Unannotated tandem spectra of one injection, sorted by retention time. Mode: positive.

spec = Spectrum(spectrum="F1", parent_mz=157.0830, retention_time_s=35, peakList=[
    (97.065,6),
    (99.043,11),
    (104.963,7),
    (106.979,8),
    (116.975,6),
    (125.005,12),
    (129.104,7),
    (133.975,26),
    (139.075,9),
    (141.083,8),
    (141.998,9),
    (152.994,6),
    (157.085,100)
])

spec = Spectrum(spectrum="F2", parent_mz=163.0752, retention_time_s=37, peakList=[
    (91.037,7),
    (105.035,72),
    (106.037,6),
    (107.086,7),
    (116.970,5),
    (117.981,15),
    (118.907,6),
    (126.984,7),
    (136.110,12),
    (140.984,7),
    (141.024,9),
    (143.038,8),
    (163.073,100)
])

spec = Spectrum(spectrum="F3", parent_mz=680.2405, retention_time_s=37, peakList=[
    (222.082,3),
    (258.281,4),
    (337.106,73),
    (338.111,11),
    (358.983,3),
    (362.965,4),
    (365.018,3),
    (365.086,3),
    (365.135,100),
    (366.140,28),
    (367.136,4),
    (387.124,3),
    (406.971,3),
    (432.035,3),
    (508.436,3),
    (519.508,3),
    (545.129,5),
    (555.996,4)
])

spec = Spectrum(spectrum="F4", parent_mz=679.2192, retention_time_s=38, peakList=[
    (223.079,3),
    (272.251,2),
    (289.029,2),
    (337.069,4),
    (337.106,67),
    (337.218,3),
    (338.107,13),
    (351.083,3),
    (365.136,100),
    (366.100,3),
    (366.138,21),
    (503.430,3),
    (520.086,2),
    (531.099,2),
    (580.239,3),
    (590.521,3),
    (597.458,3),
    (614.890,3)
])

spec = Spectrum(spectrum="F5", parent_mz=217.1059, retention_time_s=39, peakList=[
    (84.956,2),
    (102.970,3),
    (105.034,18),
    (112.988,3),
    (132.030,3),
    (135.926,3),
    (136.045,3),
    (140.997,3),
    (173.012,2),
    (176.935,2),
    (186.040,3),
    (190.960,3),
    (195.049,5),
    (197.010,12),
    (204.056,6),
    (214.999,4),
    (215.023,8),
    (217.104,100)
])

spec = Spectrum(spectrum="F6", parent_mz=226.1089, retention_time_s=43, peakList=[
    (85.103,9),
    (99.044,6),
    (105.033,17),
    (111.118,6),
    (127.049,12),
    (149.064,8),
    (156.945,7),
    (157.086,10),
    (161.969,17),
    (178.999,9),
    (181.144,8),
    (181.940,6),
    (191.036,7),
    (194.975,7),
    (207.035,9),
    (207.136,6),
    (219.914,9),
    (226.108,100)
])

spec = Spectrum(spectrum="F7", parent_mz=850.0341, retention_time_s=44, peakList=[
    (195.062,4),
    (234.963,4),
    (236.956,4),
    (245.937,5),
    (248.919,5),
    (337.939,4),
    (340.931,4),
    (342.019,4),
    (457.911,4),
    (498.896,4),
    (563.961,8),
    (605.097,4),
    (655.965,4),
    (675.979,12),
    (804.723,4),
    (807.849,5),
    (808.003,100),
    (809.002,17)
])

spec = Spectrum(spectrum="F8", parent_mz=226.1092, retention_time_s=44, peakList=[
    (85.028,7),
    (98.965,6),
    (105.034,25),
    (116.984,5),
    (126.053,20),
    (127.038,4),
    (146.978,8),
    (162.088,5),
    (164.985,5),
    (184.973,8),
    (191.035,5),
    (192.960,6),
    (201.965,8),
    (207.033,5),
    (209.084,6),
    (210.101,5),
    (210.128,6),
    (226.109,100)
])

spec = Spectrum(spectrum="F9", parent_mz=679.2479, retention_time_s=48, peakList=[
    (147.016,3),
    (167.079,3),
    (218.784,2),
    (297.179,3),
    (337.103,48),
    (338.010,3),
    (338.111,6),
    (339.107,2),
    (365.061,3),
    (365.134,100),
    (366.142,18),
    (369.967,3),
    (433.076,2),
    (458.916,2),
    (487.929,3),
    (516.595,2),
    (535.397,3),
    (570.524,3)
])

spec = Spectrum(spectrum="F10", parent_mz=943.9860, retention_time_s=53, peakList=[
    (211.096,5),
    (330.701,6),
    (337.103,5),
    (399.120,5),
    (429.150,5),
    (442.988,6),
    (447.277,7),
    (504.362,15),
    (516.125,6),
    (521.991,6),
    (527.465,5),
    (662.298,5),
    (675.414,8),
    (798.458,6),
    (798.990,5),
    (883.983,7),
    (914.832,7),
    (943.991,100)
])

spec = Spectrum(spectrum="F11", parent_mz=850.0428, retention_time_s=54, peakList=[
    (163.075,3),
    (175.985,4),
    (185.950,4),
    (299.928,4),
    (309.972,5),
    (320.861,3),
    (396.905,4),
    (523.958,3),
    (543.956,3),
    (545.953,4),
    (563.964,6),
    (659.884,4),
    (675.981,4),
    (807.909,3),
    (807.997,100),
    (808.949,4),
    (809.001,14),
    (818.347,5)
])

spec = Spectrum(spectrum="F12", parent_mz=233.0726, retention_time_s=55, peakList=[
    (84.959,18),
    (90.975,29),
    (105.036,45),
    (111.110,31),
    (154.944,23),
    (165.014,29),
    (175.067,19),
    (179.004,29),
    (179.067,19),
    (199.127,23),
    (205.031,34),
    (209.048,21),
    (209.068,52),
    (214.109,21),
    (215.023,100),
    (215.135,37),
    (218.073,72),
    (222.076,26)
])

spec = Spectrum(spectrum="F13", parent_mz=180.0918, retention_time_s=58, peakList=[
    (111.966,5),
    (127.007,5),
    (135.116,5),
    (139.049,5),
    (139.163,6),
    (141.025,6),
    (143.109,7),
    (144.063,12),
    (144.968,6),
    (146.979,5),
    (155.969,5),
    (159.030,10),
    (166.054,5),
    (169.033,6),
    (171.085,100),
    (172.088,6),
    (173.840,7),
    (180.091,82)
])

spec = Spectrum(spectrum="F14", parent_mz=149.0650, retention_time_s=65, peakList=[
    (77.930,7),
    (84.958,4),
    (91.052,6),
    (99.005,4),
    (105.033,100),
    (106.036,5),
    (113.965,7),
    (125.094,4),
    (126.993,6),
    (130.033,4),
    (132.005,4),
    (136.996,9)
])

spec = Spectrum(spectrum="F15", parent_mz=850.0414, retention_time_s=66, peakList=[
    (243.954,5),
    (247.938,6),
    (261.086,5),
    (299.928,8),
    (331.053,5),
    (337.104,7),
    (451.958,8),
    (523.954,10),
    (543.967,5),
    (563.981,8),
    (583.971,10),
    (589.977,5),
    (675.970,11),
    (760.913,6),
    (807.933,7),
    (808.000,100),
    (809.003,9),
    (810.001,7)
])

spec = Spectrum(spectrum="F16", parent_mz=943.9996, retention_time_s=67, peakList=[
    (234.081,9),
    (261.106,10),
    (300.844,8),
    (334.038,10),
    (377.901,9),
    (408.944,8),
    (442.748,8),
    (463.437,10),
    (504.858,10),
    (628.398,11),
    (645.443,11),
    (659.406,11),
    (683.009,12),
    (721.037,10),
    (777.420,10),
    (790.041,8),
    (901.988,9),
    (943.988,100)
])

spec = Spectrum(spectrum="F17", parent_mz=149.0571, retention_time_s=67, peakList=[
    (81.068,2),
    (82.079,3),
    (99.002,1),
    (102.968,1),
    (105.033,22),
    (106.940,1),
    (118.045,1),
    (119.094,2),
    (126.984,2),
    (128.020,1),
    (132.003,4),
    (136.035,1),
    (149.059,100)
])

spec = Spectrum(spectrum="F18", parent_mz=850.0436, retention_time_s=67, peakList=[
    (136.081,5),
    (161.023,4),
    (254.133,4),
    (254.974,4),
    (319.936,6),
    (321.927,5),
    (392.015,4),
    (411.942,9),
    (449.273,6),
    (471.954,9),
    (517.302,4),
    (543.961,5),
    (583.977,7),
    (589.949,4),
    (655.980,5),
    (807.996,100),
    (809.012,12),
    (850.050,34)
])

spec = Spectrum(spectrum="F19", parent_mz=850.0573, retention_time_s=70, peakList=[
    (157.083,3),
    (173.972,4),
    (175.992,5),
    (245.942,5),
    (246.923,4),
    (299.928,6),
    (543.965,6),
    (563.967,7),
    (600.928,4),
    (643.426,4),
    (675.981,9),
    (791.141,4),
    (807.850,4),
    (807.921,6),
    (808.005,100),
    (809.003,11),
    (809.993,5),
    (850.054,54)
])

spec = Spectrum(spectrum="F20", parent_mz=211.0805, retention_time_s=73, peakList=[
    (77.039,6),
    (96.043,7),
    (105.034,61),
    (119.001,7),
    (137.963,5),
    (143.999,5),
    (149.059,100),
    (153.118,6),
    (154.062,7),
    (169.034,5),
    (183.922,9),
    (186.960,5),
    (187.131,9),
    (189.014,6),
    (190.051,5),
    (193.197,5),
    (201.016,5),
    (204.981,4)
])

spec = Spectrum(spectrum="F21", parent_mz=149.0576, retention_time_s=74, peakList=[
    (97.007,1),
    (102.969,1),
    (105.034,11),
    (106.049,1),
    (107.999,1),
    (108.994,1),
    (120.979,2),
    (122.018,1),
    (127.006,1),
    (130.967,1),
    (138.056,2),
    (144.977,1),
    (149.060,100)
])

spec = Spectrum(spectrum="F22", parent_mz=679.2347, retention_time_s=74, peakList=[
    (179.038,6),
    (197.015,3),
    (261.883,3),
    (334.844,4),
    (337.051,6),
    (337.104,72),
    (338.109,10),
    (339.095,3),
    (365.068,4),
    (365.137,100),
    (366.138,31),
    (367.104,3),
    (367.147,9),
    (545.964,3),
    (584.559,3),
    (597.965,3),
    (648.926,3),
    (659.450,4)
])

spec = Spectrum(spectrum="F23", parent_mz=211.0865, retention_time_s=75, peakList=[
    (77.039,5),
    (83.060,4),
    (105.033,36),
    (126.063,4),
    (149.059,100),
    (150.065,14),
    (151.156,5),
    (154.061,12),
    (168.035,6),
    (170.082,4),
    (187.970,4),
    (188.923,8),
    (192.113,8),
    (193.047,7),
    (195.126,13),
    (196.999,5),
    (211.083,40)
])

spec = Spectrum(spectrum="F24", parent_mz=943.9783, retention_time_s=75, peakList=[
    (324.881,6),
    (331.261,8),
    (337.105,12),
    (365.306,6),
    (451.470,5),
    (472.046,6),
    (501.352,6),
    (578.313,10),
    (580.887,8),
    (627.569,6),
    (721.932,8),
    (754.859,6),
    (780.808,6),
    (786.842,7),
    (789.990,12),
    (825.888,6),
    (855.446,6),
    (943.982,100)
])

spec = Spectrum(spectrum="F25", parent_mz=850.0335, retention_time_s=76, peakList=[
    (151.008,4),
    (217.043,5),
    (320.918,5),
    (337.107,5),
    (386.995,5),
    (437.416,4),
    (463.369,5),
    (471.480,5),
    (510.422,4),
    (524.961,4),
    (655.978,4),
    (675.974,9),
    (693.986,13),
    (761.008,4),
    (808.005,100),
    (809.001,18),
    (810.011,6),
    (850.038,29)
])

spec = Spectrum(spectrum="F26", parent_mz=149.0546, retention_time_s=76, peakList=[
    (99.001,5),
    (102.968,4),
    (103.974,6),
    (105.012,11),
    (105.033,100),
    (113.965,6),
    (120.047,7),
    (122.020,7),
    (126.042,19)
])

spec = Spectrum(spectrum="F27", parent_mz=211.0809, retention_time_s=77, peakList=[
    (89.058,4),
    (96.047,2),
    (99.082,3),
    (105.034,29),
    (122.070,3),
    (126.065,3),
    (138.144,3),
    (149.059,100),
    (150.063,10),
    (154.057,3),
    (162.008,3),
    (165.994,3),
    (166.155,2),
    (167.100,2),
    (176.979,2),
    (186.963,4),
    (192.071,2)
])

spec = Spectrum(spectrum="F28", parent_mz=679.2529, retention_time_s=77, peakList=[
    (216.984,3),
    (337.106,42),
    (337.180,2),
    (338.117,9),
    (339.116,3),
    (361.029,3),
    (364.912,2),
    (365.136,100),
    (366.136,18),
    (371.085,3),
    (445.333,2),
    (486.096,3),
    (497.083,2),
    (518.396,3),
    (559.912,2),
    (577.032,2),
    (639.992,5),
    (661.679,2)
])

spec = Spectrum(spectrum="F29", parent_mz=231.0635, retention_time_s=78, peakList=[
    (84.960,32),
    (99.985,34),
    (101.026,41),
    (102.061,30),
    (105.033,100),
    (121.071,56),
    (124.975,44),
    (136.932,36),
    (175.123,40),
    (178.974,33),
    (179.008,53),
    (181.112,69),
    (197.002,41),
    (199.127,58),
    (203.031,37),
    (214.064,38),
    (215.022,97),
    (221.040,32)
])

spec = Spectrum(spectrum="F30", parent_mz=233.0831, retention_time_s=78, peakList=[
    (146.062,34),
    (163.075,20),
    (167.938,22),
    (190.120,17),
    (195.032,18),
    (197.018,26),
    (204.943,24),
    (209.065,100),
    (215.022,18),
    (215.042,41),
    (223.026,20)
])

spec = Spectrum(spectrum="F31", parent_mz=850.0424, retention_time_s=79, peakList=[
    (110.071,5),
    (411.950,7),
    (431.950,7),
    (523.962,6),
    (544.948,4),
    (549.917,5),
    (573.782,5),
    (675.856,5),
    (675.979,13),
    (676.069,4),
    (709.133,4),
    (712.828,7),
    (807.894,6),
    (808.000,100),
    (808.927,6),
    (809.009,10),
    (809.421,4),
    (850.031,23)
])

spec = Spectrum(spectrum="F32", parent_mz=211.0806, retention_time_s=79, peakList=[
    (85.084,6),
    (87.041,5),
    (105.033,32),
    (109.065,7),
    (136.083,4),
    (143.977,6),
    (149.059,100),
    (151.067,5),
    (154.062,6),
    (164.056,4),
    (167.064,5),
    (169.028,7),
    (188.919,4),
    (190.962,5),
    (193.124,4),
    (195.106,6),
    (196.055,4)
])

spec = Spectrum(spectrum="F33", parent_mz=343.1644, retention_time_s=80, peakList=[
    (105.032,15),
    (131.164,3),
    (144.081,5),
    (149.054,3),
    (163.076,100),
    (164.076,14),
    (222.003,3),
    (233.026,3),
    (276.309,4),
    (279.096,4),
    (286.958,3),
    (305.067,4),
    (313.911,4),
    (321.995,3),
    (329.014,5),
    (332.706,3),
    (341.055,4),
    (341.151,5)
])

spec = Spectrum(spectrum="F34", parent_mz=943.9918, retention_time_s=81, peakList=[
    (155.028,8),
    (181.092,15),
    (247.939,7),
    (319.940,7),
    (349.973,9),
    (388.858,10),
    (390.978,6),
    (422.511,7),
    (483.879,6),
    (488.906,9),
    (498.458,10),
    (507.510,6),
    (589.342,7),
    (597.993,9),
    (655.487,7),
    (744.022,8),
    (790.775,8),
    (943.987,100)
])

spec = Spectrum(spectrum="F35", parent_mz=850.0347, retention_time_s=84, peakList=[
    (274.985,4),
    (344.856,4),
    (348.969,8),
    (471.958,6),
    (513.049,4),
    (538.874,4),
    (543.954,5),
    (554.032,7),
    (563.955,16),
    (583.968,6),
    (587.593,4),
    (598.662,5),
    (669.898,4),
    (675.988,9),
    (677.470,4),
    (808.002,100),
    (809.014,20),
    (809.980,4)
])

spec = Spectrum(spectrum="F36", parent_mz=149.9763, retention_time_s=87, peakList=[
    (82.011,5),
    (95.050,7),
    (97.862,8),
    (99.006,6),
    (105.034,100),
    (106.039,4),
    (117.012,6),
    (122.019,12),
    (136.048,8),
    (145.009,10),
    (149.978,31)
])

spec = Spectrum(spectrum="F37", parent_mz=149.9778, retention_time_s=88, peakList=[
    (77.039,9),
    (105.034,62),
    (106.037,8),
    (107.035,10),
    (108.996,11),
    (120.025,11),
    (122.019,15),
    (128.021,10),
    (130.088,9),
    (131.995,8),
    (133.032,15),
    (146.033,11),
    (147.053,14),
    (149.979,100)
])

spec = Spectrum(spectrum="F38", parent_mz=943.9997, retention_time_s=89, peakList=[
    (157.080,10),
    (334.838,6),
    (337.118,7),
    (402.943,9),
    (541.192,10),
    (577.371,9),
    (633.908,7),
    (688.039,8),
    (688.917,6),
    (689.447,6),
    (704.716,6),
    (709.970,7),
    (729.265,7),
    (803.675,7),
    (818.924,6),
    (848.913,6),
    (923.015,9),
    (943.989,100)
])

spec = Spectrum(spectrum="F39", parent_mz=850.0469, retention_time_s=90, peakList=[
    (175.990,9),
    (224.996,5),
    (226.929,5),
    (228.903,6),
    (245.928,6),
    (276.974,5),
    (329.970,5),
    (344.880,7),
    (434.206,6),
    (452.887,5),
    (482.985,5),
    (536.976,5),
    (543.964,10),
    (656.007,7),
    (675.983,8),
    (807.999,100),
    (809.003,11),
    (850.047,32)
])

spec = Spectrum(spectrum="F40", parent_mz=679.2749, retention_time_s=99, peakList=[
    (188.028,2),
    (197.013,6),
    (272.856,3),
    (337.105,48),
    (338.106,18),
    (339.106,4),
    (352.951,3),
    (356.890,2),
    (365.134,100),
    (366.142,23),
    (367.139,3),
    (380.905,3),
    (451.048,4),
    (460.709,3),
    (499.977,3),
    (507.127,2),
    (641.918,2),
    (652.796,3)
])

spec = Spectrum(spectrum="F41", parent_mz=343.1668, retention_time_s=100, peakList=[
    (105.034,16),
    (160.993,2),
    (163.075,100),
    (164.080,14),
    (178.106,3),
    (186.982,2),
    (208.026,3),
    (228.100,2),
    (231.084,2),
    (253.066,2),
    (257.005,2),
    (265.018,2),
    (312.890,3),
    (315.095,3),
    (318.899,2),
    (324.121,3)
])

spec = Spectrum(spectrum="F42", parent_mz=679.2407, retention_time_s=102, peakList=[
    (267.249,4),
    (287.008,3),
    (337.048,3),
    (337.107,58),
    (338.103,4),
    (339.115,3),
    (365.136,100),
    (366.138,26),
    (367.142,7),
    (381.050,3),
    (433.035,3),
    (452.983,4),
    (478.071,4),
    (501.977,3),
    (581.447,3),
    (583.542,3),
    (607.800,4),
    (654.950,3)
])

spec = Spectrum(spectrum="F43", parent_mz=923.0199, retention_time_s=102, peakList=[
    (229.922,7),
    (245.936,9),
    (247.934,19),
    (319.935,7),
    (321.930,18),
    (341.934,7),
    (433.944,7),
    (451.952,6),
    (453.946,12),
    (545.959,6),
    (565.961,21),
    (657.969,7),
    (675.980,6),
    (677.976,48),
    (678.977,8),
    (789.988,64),
    (790.991,9),
    (923.013,100)
])

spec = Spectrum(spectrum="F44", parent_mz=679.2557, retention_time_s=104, peakList=[
    (216.019,3),
    (227.069,4),
    (311.032,2),
    (315.073,3),
    (334.970,2),
    (337.103,45),
    (338.101,11),
    (339.090,2),
    (341.181,2),
    (365.136,100),
    (366.138,14),
    (367.141,7),
    (372.938,2),
    (437.172,3),
    (440.211,3),
    (447.022,3),
    (459.937,2),
    (482.095,3)
])

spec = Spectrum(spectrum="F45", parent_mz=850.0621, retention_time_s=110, peakList=[
    (156.098,5),
    (245.940,7),
    (287.939,4),
    (299.920,6),
    (451.955,6),
    (563.931,6),
    (563.959,5),
    (655.981,6),
    (675.985,14),
    (692.909,5),
    (693.999,7),
    (727.987,5),
    (736.924,6),
    (807.890,5),
    (807.999,100),
    (809.006,26),
    (817.914,5),
    (850.052,30)
])

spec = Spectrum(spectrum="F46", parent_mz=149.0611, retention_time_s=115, peakList=[
    (105.033,23),
    (113.979,2),
    (132.008,2),
    (144.051,2),
    (149.059,100)
])

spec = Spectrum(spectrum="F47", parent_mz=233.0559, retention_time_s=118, peakList=[
    (105.032,100),
    (106.928,24),
    (136.006,20),
    (142.963,18),
    (158.061,23),
    (172.949,40),
    (173.003,24),
    (178.993,18),
    (187.042,35),
    (187.116,26),
    (190.083,19),
    (191.035,22),
    (209.067,22),
    (211.055,23),
    (215.032,32),
    (215.057,19),
    (216.048,22),
    (218.067,27)
])

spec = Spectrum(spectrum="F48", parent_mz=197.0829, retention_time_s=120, peakList=[
    (95.048,7),
    (105.031,6),
    (107.039,6),
    (125.076,5),
    (129.037,6),
    (136.929,5),
    (147.053,8),
    (151.039,28),
    (152.895,7),
    (153.083,7),
    (154.969,6),
    (158.001,13),
    (163.073,6),
    (173.118,10),
    (174.974,8),
    (179.068,16),
    (184.013,6),
    (197.083,100)
])

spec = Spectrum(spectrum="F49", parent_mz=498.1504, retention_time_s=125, peakList=[
    (85.030,16),
    (133.047,27),
    (170.056,23),
    (180.079,10),
    (185.081,100),
    (197.079,12),
    (226.990,10),
    (257.989,10),
    (268.068,14),
    (299.112,11),
    (317.125,14),
    (337.108,12),
    (360.094,10),
    (416.117,13),
    (442.114,15),
    (483.268,10),
    (496.191,14),
    (498.154,16)
])

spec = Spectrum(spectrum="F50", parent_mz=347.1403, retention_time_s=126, peakList=[
    (129.054,9),
    (143.050,8),
    (153.054,23),
    (154.064,13),
    (163.056,10),
    (185.081,100),
    (186.082,19),
    (204.005,8),
    (211.074,42),
    (212.081,12),
    (220.095,8),
    (233.092,12),
    (235.084,10),
    (247.068,13),
    (253.085,17),
    (257.100,9),
    (275.108,8),
    (311.134,8)
])

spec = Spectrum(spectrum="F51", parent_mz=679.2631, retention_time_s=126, peakList=[
    (231.054,2),
    (337.104,48),
    (338.108,9),
    (365.136,100),
    (366.093,2),
    (366.141,24),
    (367.139,3),
    (376.685,3),
    (512.105,2),
    (517.600,2),
    (521.100,3)
])

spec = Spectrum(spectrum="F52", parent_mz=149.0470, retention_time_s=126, peakList=[
    (77.038,5),
    (87.009,7),
    (95.051,9),
    (105.033,100),
    (106.989,5),
    (134.032,7)
])

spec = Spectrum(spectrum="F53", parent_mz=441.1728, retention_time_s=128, peakList=[
    (128.068,13),
    (163.075,5),
    (195.078,5),
    (202.044,7),
    (212.972,5),
    (217.019,5),
    (233.080,19),
    (239.146,5),
    (258.171,5),
    (259.053,6),
    (278.179,6),
    (316.205,9),
    (353.014,6),
    (362.874,5),
    (372.168,5),
    (384.991,6),
    (419.118,7),
    (441.171,100)
])

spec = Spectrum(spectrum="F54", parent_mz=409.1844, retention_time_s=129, peakList=[
    (121.048,7),
    (142.059,9),
    (149.054,7),
    (151.094,10),
    (178.075,7),
    (201.050,8),
    (215.021,17),
    (235.065,10),
    (261.074,7),
    (277.082,8),
    (287.022,9),
    (361.053,7),
    (369.993,7),
    (370.052,9),
    (386.058,19),
    (389.125,8),
    (391.190,22),
    (409.188,100)
])

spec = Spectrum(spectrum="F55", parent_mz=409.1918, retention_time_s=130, peakList=[
    (101.059,14),
    (113.015,9),
    (123.045,9),
    (129.053,8),
    (143.119,8),
    (149.058,9),
    (157.068,10),
    (183.114,8),
    (251.125,10),
    (267.052,8),
    (292.094,9),
    (304.707,9),
    (318.107,20),
    (339.042,9),
    (373.091,8),
    (391.197,27),
    (407.061,16),
    (409.190,100)
])

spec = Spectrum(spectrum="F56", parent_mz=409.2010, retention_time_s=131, peakList=[
    (86.097,5),
    (149.059,12),
    (179.003,7),
    (196.091,8),
    (207.049,7),
    (208.119,5),
    (215.022,6),
    (225.046,7),
    (233.113,8),
    (235.053,7),
    (259.088,5),
    (276.086,7),
    (288.030,7),
    (339.108,6),
    (340.062,7),
    (357.246,7),
    (391.200,38),
    (409.204,100)
])

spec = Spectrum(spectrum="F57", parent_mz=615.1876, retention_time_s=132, peakList=[
    (90.979,3),
    (177.054,3),
    (301.070,24),
    (302.071,4),
    (337.062,7),
    (337.103,100),
    (338.063,2),
    (338.108,23),
    (339.108,4),
    (364.061,3),
    (383.071,3),
    (402.244,3),
    (405.217,3),
    (428.226,2),
    (451.492,2),
    (487.092,3),
    (508.806,2),
    (524.706,3)
])

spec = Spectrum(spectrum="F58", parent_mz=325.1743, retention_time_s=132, peakList=[
    (106.040,7),
    (124.066,5),
    (126.036,7),
    (134.906,5),
    (136.073,5),
    (138.042,5),
    (167.975,7),
    (179.002,5),
    (207.116,18),
    (209.074,6),
    (220.955,7),
    (223.055,7),
    (249.086,6),
    (289.057,5),
    (307.154,9),
    (311.084,5),
    (323.152,6),
    (325.177,100)
])

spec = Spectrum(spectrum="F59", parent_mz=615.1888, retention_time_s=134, peakList=[
    (183.002,2),
    (282.080,2),
    (301.072,22),
    (303.076,3),
    (337.105,100),
    (338.108,19),
    (339.108,5)
])

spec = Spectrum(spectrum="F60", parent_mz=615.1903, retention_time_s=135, peakList=[
    (149.060,3),
    (179.001,4),
    (212.066,2),
    (301.069,19),
    (302.077,3),
    (318.249,3),
    (335.079,2),
    (337.104,100),
    (337.204,3),
    (338.109,24),
    (339.185,4),
    (343.159,3),
    (371.087,4),
    (402.971,3),
    (411.951,3),
    (492.969,2),
    (514.133,3),
    (609.554,3)
])

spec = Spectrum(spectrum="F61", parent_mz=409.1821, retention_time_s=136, peakList=[
    (149.043,9),
    (169.014,6),
    (212.072,6),
    (253.079,5),
    (258.080,8),
    (264.925,6),
    (266.085,6),
    (267.075,6),
    (288.869,8),
    (345.057,6),
    (351.995,8),
    (353.027,6),
    (359.010,5),
    (391.197,12),
    (392.207,8),
    (402.121,6),
    (407.200,15),
    (409.183,100)
])

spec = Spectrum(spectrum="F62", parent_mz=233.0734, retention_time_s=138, peakList=[
    (84.960,14),
    (106.041,12),
    (147.117,12),
    (166.033,19),
    (177.006,13),
    (195.016,15),
    (198.020,13),
    (202.106,23),
    (207.033,15),
    (209.066,100),
    (210.051,18),
    (210.937,25),
    (213.092,14),
    (216.020,17),
    (217.095,13),
    (219.157,14),
    (221.081,25),
    (223.089,13)
])

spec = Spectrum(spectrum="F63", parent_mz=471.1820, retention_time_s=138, peakList=[
    (109.103,10),
    (140.048,12),
    (178.067,11),
    (179.099,9),
    (183.080,12),
    (195.009,10),
    (199.026,12),
    (213.109,10),
    (234.078,16),
    (245.067,10),
    (297.797,11),
    (320.103,20),
    (337.121,11),
    (339.075,13),
    (365.136,10),
    (448.524,9),
    (469.349,16),
    (471.181,100)
])

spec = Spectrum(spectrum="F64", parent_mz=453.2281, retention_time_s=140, peakList=[
    (150.059,5),
    (215.023,9),
    (220.882,5),
    (251.075,5),
    (285.068,5),
    (296.347,6),
    (318.082,6),
    (320.099,6),
    (326.066,6),
    (361.822,5),
    (362.180,5),
    (368.856,5),
    (369.083,6),
    (435.221,23),
    (450.231,6),
    (451.051,6),
    (451.686,5),
    (453.234,100)
])

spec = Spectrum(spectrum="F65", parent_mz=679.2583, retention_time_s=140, peakList=[
    (134.003,3),
    (166.066,2),
    (322.134,2),
    (337.105,43),
    (338.106,16),
    (349.006,2),
    (365.034,2),
    (365.071,3),
    (365.137,100),
    (366.137,24),
    (376.799,3),
    (394.939,5),
    (548.701,2),
    (589.074,3),
    (594.928,3),
    (676.150,2)
])

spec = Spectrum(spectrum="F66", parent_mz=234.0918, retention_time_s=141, peakList=[
    (99.043,52),
    (105.033,100),
    (113.055,57),
    (119.079,54),
    (135.996,57),
    (136.075,57),
    (160.046,57),
    (162.977,72),
    (163.020,54),
    (190.092,48),
    (191.102,48),
    (206.002,50),
    (208.941,54),
    (212.065,57),
    (219.017,52),
    (219.148,57),
    (222.096,70),
    (224.071,80)
])

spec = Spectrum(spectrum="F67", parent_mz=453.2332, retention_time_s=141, peakList=[
    (136.076,12),
    (155.057,12),
    (167.012,10),
    (209.016,11),
    (229.087,11),
    (257.029,9),
    (265.148,11),
    (269.128,11),
    (276.974,10),
    (278.062,9),
    (291.080,10),
    (319.052,10),
    (328.192,9),
    (366.115,12),
    (371.095,12),
    (435.219,100),
    (447.211,13),
    (451.226,11)
])

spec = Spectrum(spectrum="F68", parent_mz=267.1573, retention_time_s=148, peakList=[
    (91.055,4),
    (109.106,5),
    (111.081,3),
    (123.040,4),
    (124.075,3),
    (133.104,5),
    (171.080,3),
    (181.094,3),
    (185.889,4),
    (193.043,5),
    (227.019,4),
    (228.911,6),
    (231.125,5),
    (249.099,3),
    (258.072,3),
    (265.003,3),
    (265.102,4),
    (267.155,100)
])

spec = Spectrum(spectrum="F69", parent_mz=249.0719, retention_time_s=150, peakList=[
    (105.030,6),
    (113.054,5),
    (121.047,5),
    (128.079,7),
    (147.002,5),
    (158.086,9),
    (171.099,8),
    (185.092,5),
    (197.018,6),
    (201.931,8),
    (207.136,6),
    (209.112,6),
    (218.073,9),
    (231.110,5),
    (239.076,6),
    (246.040,7),
    (247.094,5),
    (249.075,100)
])

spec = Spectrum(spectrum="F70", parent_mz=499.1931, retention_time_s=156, peakList=[
    (156.118,7),
    (159.087,6),
    (175.082,10),
    (181.050,7),
    (199.053,6),
    (205.089,10),
    (207.102,7),
    (215.016,7),
    (285.124,6),
    (325.083,8),
    (339.152,9),
    (349.051,6),
    (479.195,8),
    (479.242,6),
    (496.190,10),
    (497.166,12),
    (497.230,9),
    (499.190,100)
])

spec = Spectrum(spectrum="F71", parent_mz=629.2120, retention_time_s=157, peakList=[
    (181.049,100),
    (182.053,14),
    (249.103,8),
    (252.084,6),
    (309.098,14),
    (319.044,6),
    (325.100,17),
    (327.107,12),
    (343.100,15),
    (344.101,7),
    (344.130,9),
    (411.088,7),
    (428.163,7),
    (489.161,7),
    (499.403,10),
    (505.105,8),
    (529.085,7),
    (583.498,6)
])

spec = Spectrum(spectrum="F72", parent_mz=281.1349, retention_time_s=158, peakList=[
    (105.036,13),
    (123.044,10),
    (137.100,8),
    (147.039,8),
    (149.058,13),
    (150.922,8),
    (155.108,10),
    (167.000,13),
    (175.025,8),
    (201.127,8),
    (206.119,7),
    (215.022,8),
    (233.116,10),
    (251.132,8),
    (252.127,10),
    (259.898,8),
    (271.081,8),
    (281.137,100)
])

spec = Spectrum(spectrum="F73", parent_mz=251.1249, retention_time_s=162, peakList=[
    (77.038,5),
    (116.058,6),
    (123.077,10),
    (129.056,5),
    (133.055,6),
    (133.971,5),
    (192.079,6),
    (193.073,7),
    (199.048,6),
    (199.084,6),
    (218.096,6),
    (219.013,5),
    (220.104,6),
    (234.095,6),
    (237.074,7),
    (244.971,6),
    (249.133,6),
    (251.128,100)
])

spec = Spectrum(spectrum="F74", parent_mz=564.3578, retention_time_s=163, peakList=[
    (89.060,37),
    (133.084,28),
    (175.094,12),
    (177.113,10),
    (251.120,8),
    (291.041,5),
    (295.064,4),
    (309.196,4),
    (337.107,27),
    (338.107,4),
    (339.120,7),
    (432.118,5),
    (503.312,5),
    (529.325,5),
    (535.112,4),
    (547.334,48),
    (548.339,13),
    (564.365,100)
])

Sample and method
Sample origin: Homo sapiens
Instrument: maXis
Sample: material: feces
Title: Danone fermentation study
Keywords: fecal, fermentation, fermented foods
